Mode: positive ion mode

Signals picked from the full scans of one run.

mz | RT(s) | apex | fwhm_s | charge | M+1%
286.904 | 869 | 1.1e1 | 5 | - | -
674.664 | 869 | 5.1e0 | 5 | - | -
101.508 | 869 | 1.4e1 | 9 | - | -
620.610 | 870 | 1.1e1 | 7 | - | -
146.978 | 870 | 9.1e0 | 4 | - | -
558.528 | 870 | 7.1e0 | 8 | - | -
112.517 | 870 | 3.1e1 | 7 | - | -
538.540 | 870 | 1.3e1 | 7 | - | -
614.485 | 871 | 9.1e0 | 5 | - | -
588.549 | 871 | 8.1e0 | 4 | - | -
113.017 | 872 | 3.9e1 | 97 | - | -
114.017 | 872 | 1.4e1 | 8 | - | -
618.587 | 872 | 9.9e0 | 3 | - | -
241.888 | 872 | 2.0e1 | 8 | - | -
101.504 | 872 | 1.0e1 | 4 | - | -
102.130 | 872 | 1.0e1 | 3 | - | -
594.600 | 873 | 1.4e1 | 4 | - | -
636.659 | 873 | 1.3e1 | 6 | - | -
454.454 | 873 | 9.9e0 | 4 | - | -
635.627 | 873 | 7.1e0 | 4 | - | -
604.576 | 873 | 1.4e1 | 5 | - | -
624.646 | 873 | 9.1e0 | 5 | - | -
140.999 | 874 | 4.2e1 | 19 | - | -
256.915 | 874 | 1.3e1 | 4 | - | -
498.511 | 874 | 6.1e0 | 6 | - | -
578.570 | 874 | 1.4e1 | 5 | - | -
165.993 | 875 | 1.4e1 | 5 | - | -
506.472 | 875 | 1.2e1 | 5 | - | -
576.552 | 875 | 1.1e1 | 6 | - | -
125.972 | 875 | 8.1e0 | 6 | - | -
558.500 | 875 | 7.1e0 | 5 | - | -
284.920 | 875 | 2.6e1 | 4 | - | -
144.987 | 875 | 1.9e1 | 6 | - | -
566.550 | 875 | 1.2e1 | 4 | - | -
632.622 | 875 | 1.2e1 | 9 | - | -
610.648 | 875 | 8.1e0 | 6 | - | -
186.984 | 876 | 3.7e1 | 7 | - | -
142.991 | 876 | 2.3e1 | 8 | - | -
110.019 | 876 | 1.8e1 | 11 | - | -
534.499 | 876 | 1.7e1 | 2 | - | -
636.634 | 876 | 1.2e1 | 5 | - | -
101.969 | 876 | 1.0e1 | 6 | - | -
149.024 | 876 | 8.1e0 | 3 | - | -
552.544 | 876 | 1.3e1 | 6 | - | -
582.600 | 876 | 9.1e0 | 8 | - | -
490.449 | 876 | 5.7e0 | 6 | - | -
508.483 | 877 | 1.4e1 | 3 | - | -
662.657 | 877 | 1.1e1 | 6 | - | -
137.966 | 877 | 1.0e1 | 6 | - | -
649.657 | 877 | 7.1e0 | 9 | - | -
101.007 | 877 | 7.1e0 | 5 | - | -
546.500 | 877 | 9.1e0 | 4 | - | -
100.957 | 877 | 6.7e0 | 5 | - | -
495.493 | 877 | 6.1e0 | 3 | - | -
286.911 | 878 | 1.3e1 | 4 | - | -
102.081 | 878 | 5.1e0 | 4 | - | -
593.604 | 878 | 1.2e1 | 6 | - | -
625.667 | 878 | 7.1e0 | 3 | - | -
618.602 | 879 | 1.0e1 | 4 | - | -
547.511 | 879 | 6.3e0 | 6 | - | -
244.882 | 879 | 1.0e1 | 3 | - | -
484.507 | 879 | 9.1e0 | 6 | - | -
141.962 | 880 | 2.3e1 | 4 | - | -
659.284 | 880 | 2.3e1 | 4 | - | -
367.628 | 880 | 2.0e1 | 3 | 2 | 30
618.586 | 880 | 1.6e1 | 6 | - | -
103.960 | 880 | 7.1e0 | 4 | - | -
113.526 | 880 | 6.2e0 | 4 | - | -
109.517 | 880 | 6.1e0 | 4 | - | -
510.496 | 881 | 2.2e1 | 4 | - | -
552.560 | 881 | 1.3e1 | 4 | - | -
532.484 | 881 | 1.0e1 | 4 | - | -
780.271 | 881 | 1.0e1 | 3 | - | -
113.018 | 881 | 3.3e1 | 6 | - | -
223.995 | 881 | 2.9e1 | 11 | - | -
546.504 | 881 | 1.2e1 | 7 | - | -
183.968 | 881 | 8.1e0 | 7 | - | -
550.541 | 882 | 1.8e1 | 4 | - | -
591.551 | 882 | 1.0e1 | 4 | - | -
605.581 | 882 | 9.3e0 | 4 | - | -
539.540 | 882 | 9.3e0 | 5 | - | -
114.017 | 882 | 8.1e0 | 4 | - | -
145.961 | 882 | 2.9e1 | 6 | - | -
101.013 | 882 | 1.3e1 | 4 | - | -
478.450 | 882 | 1.1e1 | 5 | - | -
117.962 | 882 | 9.2e0 | 3 | - | -
597.625 | 882 | 6.1e0 | 6 | - | -
284.912 | 883 | 3.4e1 | 4 | - | -
628.561 | 883 | 1.3e1 | 4 | - | -
466.429 | 883 | 1.2e1 | 5 | - | -
141.989 | 883 | 3.6e1 | 5 | - | -
144.985 | 883 | 2.0e1 | 6 | - | -
245.883 | 884 | 3.1e1 | 5 | - | -
480.462 | 884 | 1.7e1 | 5 | - | -
536.515 | 884 | 1.5e1 | 5 | 1 | 53
286.911 | 884 | 1.2e1 | 6 | - | -
526.547 | 884 | 1.0e1 | 5 | - | -
246.881 | 884 | 9.7e0 | 3 | - | -
117.965 | 884 | 1.0e1 | 4 | - | -
185.989 | 884 | 9.3e0 | 5 | - | -
478.437 | 884 | 9.1e0 | 4 | - | -
103.958 | 884 | 6.1e0 | 13 | - | -
508.491 | 885 | 2.0e1 | 7 | - | -
165.987 | 885 | 1.2e1 | 3 | - | -
101.008 | 885 | 1.1e1 | 4 | - | -
561.532 | 885 | 7.1e0 | 3 | - | -
115.967 | 885 | 2.6e1 | 14 | - | -
506.472 | 885 | 1.7e1 | 7 | - | -
562.542 | 885 | 1.6e1 | 4 | - | -
291.892 | 885 | 1.1e1 | 2 | - | -
158.962 | 885 | 1.0e1 | 3 | - | -
161.968 | 885 | 7.1e0 | 6 | - | -
115.971 | 886 | 2.3e1 | 6 | 1 | 13
622.633 | 886 | 2.0e1 | 4 | - | -
612.652 | 886 | 7.1e0 | 4 | - | -
547.507 | 886 | 6.2e0 | 4 | - | -
284.916 | 886 | 2.9e1 | 7 | - | -
632.613 | 886 | 2.1e1 | 5 | - | -
494.474 | 886 | 2.1e1 | 6 | - | -
480.456 | 886 | 1.6e1 | 7 | - | -
590.593 | 886 | 1.4e1 | 3 | - | -
539.197 | 886 | 1.3e1 | 4 | - | -
646.634 | 886 | 1.0e1 | 7 | - | -
521.499 | 886 | 7.1e0 | 5 | - | -
483.488 | 886 | 6.1e0 | 5 | - | -
568.591 | 887 | 1.6e1 | 8 | - | -
553.567 | 887 | 9.1e0 | 3 | - | -
594.604 | 887 | 1.6e1 | 10 | - | -
566.562 | 888 | 2.1e1 | 3 | - | -
550.535 | 888 | 2.1e1 | 4 | - | -
573.516 | 888 | 7.1e0 | 5 | - | -
178.990 | 888 | 6.1e0 | 5 | - | -
112.521 | 888 | 3.7e1 | 6 | - | -
648.656 | 888 | 1.2e1 | 5 | - | -
467.459 | 888 | 6.1e0 | 4 | - | -
438.404 | 888 | 5.1e0 | 3 | - | -
602.575 | 889 | 1.8e1 | 7 | - | -
466.444 | 889 | 1.5e1 | 5 | - | -
576.557 | 889 | 1.1e1 | 5 | - | -
256.912 | 889 | 1.2e1 | 5 | - | -
650.672 | 889 | 1.2e1 | 9 | - | -
117.959 | 889 | 9.1e0 | 5 | - | -
672.644 | 889 | 7.3e0 | 4 | - | -
536.514 | 890 | 2.2e1 | 3 | - | -
590.568 | 890 | 1.9e1 | 4 | - | -
540.545 | 890 | 1.4e1 | 4 | - | -
113.520 | 890 | 1.2e1 | 5 | - | -
272.883 | 890 | 6.1e0 | 4 | - | -
702.711 | 890 | 5.1e0 | 5 | - | -
141.960 | 891 | 3.3e1 | 9 | - | -
538.541 | 891 | 1.8e1 | 3 | - | -
270.100 | 891 | 2.0e1 | 4 | - | -
618.596 | 891 | 1.2e1 | 3 | - | -
507.488 | 891 | 1.0e1 | 5 | - | -
282.286 | 892 | 3.4e1 | 4 | - | -
692.706 | 892 | 1.2e1 | 3 | - | -
167.988 | 892 | 1.1e1 | 2 | - | -
605.588 | 892 | 1.1e1 | 7 | - | -
621.607 | 892 | 1.0e1 | 5 | - | -
250.877 | 892 | 8.1e0 | 5 | - | -
270.609 | 892 | 5.5e0 | 5 | - | -
635.633 | 892 | 1.0e1 | 10 | - | -
704.687 | 892 | 9.1e0 | 4 | - | -
207.019 | 892 | 6.1e0 | 4 | - | -
102.137 | 892 | 5.2e0 | 4 | - | -
470.476 | 893 | 1.4e1 | 4 | - | -
505.250 | 893 | 3.6e1 | 5 | - | -
144.986 | 893 | 2.7e1 | 8 | - | -
311.263 | 893 | 2.5e1 | 7 | - | -
532.488 | 893 | 1.8e1 | 8 | - | -
496.497 | 893 | 1.5e1 | 3 | - | -
628.577 | 894 | 1.3e1 | 5 | - | -
644.615 | 894 | 1.3e1 | 3 | - | -
658.627 | 894 | 1.2e1 | 9 | - | -
511.514 | 894 | 1.1e1 | 5 | - | -
147.952 | 894 | 1.0e1 | 5 | - | -
545.472 | 894 | 9.1e0 | 4 | - | -
102.095 | 895 | 1.0e1 | 3 | - | -
499.518 | 895 | 7.1e0 | 5 | - | -
592.583 | 895 | 2.2e1 | 4 | - | -
620.629 | 895 | 1.9e1 | 4 | - | -
114.076 | 895 | 8.1e0 | 4 | - | -
521.467 | 895 | 7.1e0 | 2 | - | -
145.957 | 896 | 4.2e1 | 16 | - | -
566.568 | 896 | 2.5e1 | 6 | - | -
564.549 | 896 | 2.4e1 | 5 | - | -
546.502 | 896 | 2.3e1 | 3 | - | -
138.977 | 896 | 2.2e1 | 3 | - | -
595.613 | 896 | 1.2e1 | 4 | - | -
178.994 | 896 | 1.1e1 | 5 | - | -
245.884 | 896 | 4.3e1 | 9 | - | -
165.995 | 896 | 1.9e1 | 7 | - | -
602.574 | 896 | 1.8e1 | 3 | - | -
638.646 | 896 | 1.3e1 | 3 | - | -
577.548 | 896 | 1.3e1 | 9 | - | -
102.507 | 896 | 9.1e0 | 4 | - | -
608.612 | 897 | 2.0e1 | 6 | - | -
114.016 | 897 | 1.3e1 | 9 | - | -
456.472 | 897 | 1.1e1 | 5 | - | -
125.974 | 897 | 8.3e0 | 4 | - | -
